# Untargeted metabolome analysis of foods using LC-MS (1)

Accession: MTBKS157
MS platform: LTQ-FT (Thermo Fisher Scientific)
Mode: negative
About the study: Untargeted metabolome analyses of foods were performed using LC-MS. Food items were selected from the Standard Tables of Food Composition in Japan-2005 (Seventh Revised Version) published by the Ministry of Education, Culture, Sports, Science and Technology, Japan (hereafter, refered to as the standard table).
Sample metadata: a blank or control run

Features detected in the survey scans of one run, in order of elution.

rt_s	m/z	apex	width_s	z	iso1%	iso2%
4589	279.160	6.8e2	23	-	-	-
4589	229.181	5.6e2	17	-	-	-
4592	353.215	1.8e3	20	-	-	-
4592	613.788	1.3e3	30	-	-	-
4592	690.509	1.1e3	30	-	-	-
4592	375.257	9.9e2	238	-	-	-
4592	373.045	8.0e2	23	-	-	-
4592	447.064	7.2e2	26	-	-	-
4592	424.942	6.4e2	36	-	-	-
4592	502.192	5.3e2	20	-	-	-
4595	342.980	1.2e3	30	-	-	-
4595	313.238	9.4e2	39	-	-	-
4595	426.982	7.2e2	30	-	-	-
4595	331.249	6.5e2	108	-	-	-
4595	358.250	5.2e2	46	-	-	-
4599	424.955	1.1e3	49	-	-	-
4599	394.600	1.1e3	29	-	-	-
4599	920.724	1.1e3	26	-	-	-
4599	1104.860	9.9e2	20	-	-	-
4599	550.141	8.3e2	43	-	-	-
4602	789.191	1.8e3	43	-	-	-
4602	424.960	9.1e2	33	-	-	-
4602	368.301	5.2e2	36	-	-	-
4605	1265.985	1.3e3	154	-	-	-
4605	394.605	9.2e2	26	-	-	-
4605	460.374	8.0e2	39	-	-	-
4608	299.205	7.2e2	43	-	-	-
4615	690.537	1.8e3	16	-	-	-
4615	552.435	1.4e3	20	-	-	-
4615	394.594	1.1e3	20	-	-	-
4615	325.220	5.9e2	26	-	-	-
4621	690.576	1.5e3	26	-	-	-
4621	789.229	1.2e3	23	-	-	-
4621	340.239	5.5e2	23	-	-	-
4621	354.219	5.2e2	46	-	-	-
4625	421.263	1.6e3	79	-	-	-
4625	443.224	1.1e3	191	-	-	-
4628	789.208	1.6e3	36	-	-	-
4628	552.449	1.3e3	20	-	-	-
4628	394.609	1.1e3	46	-	-	-
4628	424.965	1.0e3	23	-	-	-
4628	920.741	8.9e2	69	-	-	-
4628	390.240	5.5e2	122	-	-	-
4631	552.457	1.3e3	26	-	-	-
4631	394.613	1.1e3	36	-	-	-
4631	460.381	9.1e2	23	-	-	-
4631	1348.939	8.8e2	26	-	-	-
4631	318.219	5.6e2	33	-	-	-
4634	341.233	9.5e2	36	-	-	-
4634	439.219	8.8e2	69	-	-	-
4634	313.238	8.4e2	26	-	-	-
4634	331.249	6.8e2	59	-	-	-
4638	271.228	9.1e2	33	-	-	-
4638	405.268	8.3e2	85	-	-	-
4638	358.250	5.8e2	13	-	-	-
4641	552.435	1.7e3	17	-	-	-
4641	690.532	1.7e3	10	-	-	-
4641	613.809	1.6e3	13	-	-	-
4641	789.175	1.2e3	13	-	-	-
4641	920.710	8.9e2	43	-	-	-
4641	311.223	8.4e2	177	-	-	-
4641	239.129	7.1e2	30	-	-	-
4641	331.231	5.5e2	56	-	-	-
4645	394.599	1.4e3	23	-	-	-
4645	424.954	1.4e3	17	-	-	-
4645	460.365	9.1e2	17	-	-	-
4645	341.252	8.7e2	112	-	-	-
4651	613.838	1.9e3	26	-	-	-
4651	789.214	1.5e3	29	-	-	-
4651	1381.088	1.2e3	39	-	-	-
4651	502.233	9.1e2	56	-	-	-
4651	367.195	6.1e2	89	-	-	-
4654	552.456	1.4e3	23	-	-	-
4654	341.252	8.5e2	46	-	-	-
4654	1104.886	8.4e2	29	-	-	-
4654	394.620	6.6e2	19	-	-	-
4654	690.585	5.4e2	23	-	-	-
4661	285.207	1.8e3	49	1	16	-
4661	394.616	1.0e3	39	-	-	-
4661	424.972	1.0e3	16	-	-	-
4661	552.464	9.2e2	23	-	-	-
4661	460.384	6.6e2	19	-	-	-
4661	492.354	5.7e2	29	-	-	-
4661	271.191	5.4e2	79	-	-	-
4664	331.249	6.0e2	23	-	-	-
4667	613.827	1.7e3	39	-	-	-
4667	373.045	1.2e3	16	-	-	-
4667	447.064	1.0e3	20	-	-	-
4667	461.234	5.2e2	56	-	-	-
4671	359.262	1.4e3	165	-	-	-
4671	343.267	9.0e2	72	-	-	-
4671	613.853	8.6e2	23	-	-	-
4674	789.192	1.7e3	36	-	-	-
4674	394.602	1.4e3	23	-	-	-
4674	424.955	1.3e3	16	-	-	-
4674	1381.057	1.2e3	26	-	-	-
4674	502.217	1.0e3	43	-	-	-
4674	460.367	9.7e2	30	-	-	-
4674	920.720	8.3e2	33	-	-	-
4674	327.218	8.2e2	188	-	-	-
4674	457.203	5.2e2	86	-	-	-
4677	552.439	1.6e3	26	-	-	-
4677	215.165	1.5e3	59	-	-	-
4677	1104.858	8.2e2	36	-	-	-
4677	368.295	6.9e2	23	-	-	-
4680	552.430	1.4e3	40	-	-	-
4680	394.595	1.1e3	40	-	-	-
4680	371.066	6.7e2	20	-	-	-
4680	358.250	6.6e2	52	-	-	-
4680	335.205	5.7e2	69	-	-	-
4680	312.172	5.2e2	49	-	-	-
4684	297.047	5.7e2	13	-	-	-
4684	390.240	5.5e2	93	-	-	-
4684	372.229	5.3e2	70	-	-	-
4687	789.227	7.3e2	23	-	-	-
4690	299.205	7.5e2	72	-	-	-
4697	690.562	2.0e3	50	-	-	-
4697	552.458	1.2e3	47	-	-	-
4697	394.613	1.1e3	17	-	-	-
4697	1381.087	1.1e3	37	-	-	-
4697	920.741	8.5e2	50	-	-	-
4697	1104.885	7.3e2	47	-	-	-
4704	424.969	9.9e2	37	-	-	-
4704	613.856	9.9e2	37	-	-	-
4704	331.249	6.9e2	43	-	-	-
4704	424.974	6.5e2	40	-	-	-
4710	429.245	6.9e2	129	-	-	-
4714	690.574	1.6e3	66	-	-	-
4714	502.235	6.3e2	57	-	-	-
4717	460.385	5.9e2	37	-	-	-
4717	1109.710	5.6e2	30	-	-	-
4724	285.207	9.7e2	17	-	-	-
4724	435.242	8.7e2	152	-	-	-
4727	424.965	1.1e3	13	-	-	-
4727	394.613	1.1e3	30	-	-	-
4727	467.232	8.0e2	149	-	-	-
4730	319.212	5.2e2	47	-	-	-
4730	453.253	5.2e2	50	-	-	-
4734	375.257	1.4e3	83	1	19	-
4737	655.148	1.5e3	20	1	25	-
4737	460.370	8.1e2	33	-	-	-
4737	672.139	7.1e2	13	-	-	-
4737	368.299	5.5e2	67	-	-	-
4740	373.242	1.6e3	43	-	-	-
4740	424.945	8.6e2	20	-	-	-
4740	460.357	7.5e2	17	-	-	-
4744	297.153	6.4e2	136	-	-	-
4747	331.249	6.7e2	40	-	-	-
4750	789.189	1.5e3	73	-	-	-
4750	1381.042	1.2e3	40	-	-	-
4750	1104.849	8.8e2	60	-	-	-
4750	393.268	6.6e2	129	-	-	-
4750	1109.682	5.6e2	26	-	-	-
4754	552.430	1.6e3	23	-	-	-
4754	424.950	1.3e3	20	-	-	-
4754	394.597	1.2e3	26	-	-	-
4754	368.290	6.0e2	40	-	-	-
4754	309.207	5.6e2	20	-	-	-
4757	789.158	1.5e3	23	-	-	-
4757	552.419	1.4e3	20	-	-	-
4757	357.210	5.3e2	89	-	-	-
4760	613.847	1.1e3	26	-	-	-
4760	341.252	9.1e2	70	-	-	-
4763	429.245	9.1e2	92	-	-	-
4763	358.250	8.4e2	97	-	-	-
4767	613.834	1.8e3	20	-	-	-
4767	1348.938	8.2e2	26	-	-	-
4770	613.819	2.0e3	24	-	-	-
4773	552.438	1.4e3	17	-	-	-
4773	394.601	1.1e3	43	-	-	-
4773	424.957	1.1e3	30	-	-	-
4773	405.268	9.9e2	100	1	35	-
4773	920.715	8.9e2	50	-	-	-
4773	303.218	7.5e2	80	-	-	-
4773	329.233	7.3e2	159	-	-	-
4777	285.032	1.2e3	30	-	-	-
4777	341.252	1.1e3	17	-	-	-
4780	339.200	1.5e3	390	-	-	-
4784	552.447	1.3e3	20	-	-	-
4784	255.197	9.0e2	85	-	-	-
4784	502.225	6.5e2	17	-	-	-
4787	331.231	1.0e3	119	-	-	-
4787	241.181	6.1e2	119	-	-	-
4790	613.834	1.0e3	16	-	-	-
4790	690.562	1.0e3	23	-	-	-
4793	1381.024	1.1e3	26	-	-	-
4793	375.257	1.0e3	53	-	-	-
4793	341.252	9.7e2	16	-	-	-
4793	358.250	7.8e2	16	-	-	-
4797	407.284	8.4e2	152	-	-	-
4800	229.181	7.1e2	36	-	-	-
4800	340.240	6.1e2	49	-	-	-
4803	690.508	1.9e3	26	-	-	-
4803	339.200	1.7e3	39	-	-	-
4803	789.154	1.2e3	26	-	-	-
4803	552.411	1.1e3	29	-	-	-
4803	424.935	7.5e2	39	-	-	-
4803	613.779	7.4e2	13	-	-	-
4803	394.579	6.1e2	36	-	-	-
4803	424.928	5.3e2	23	-	-	-
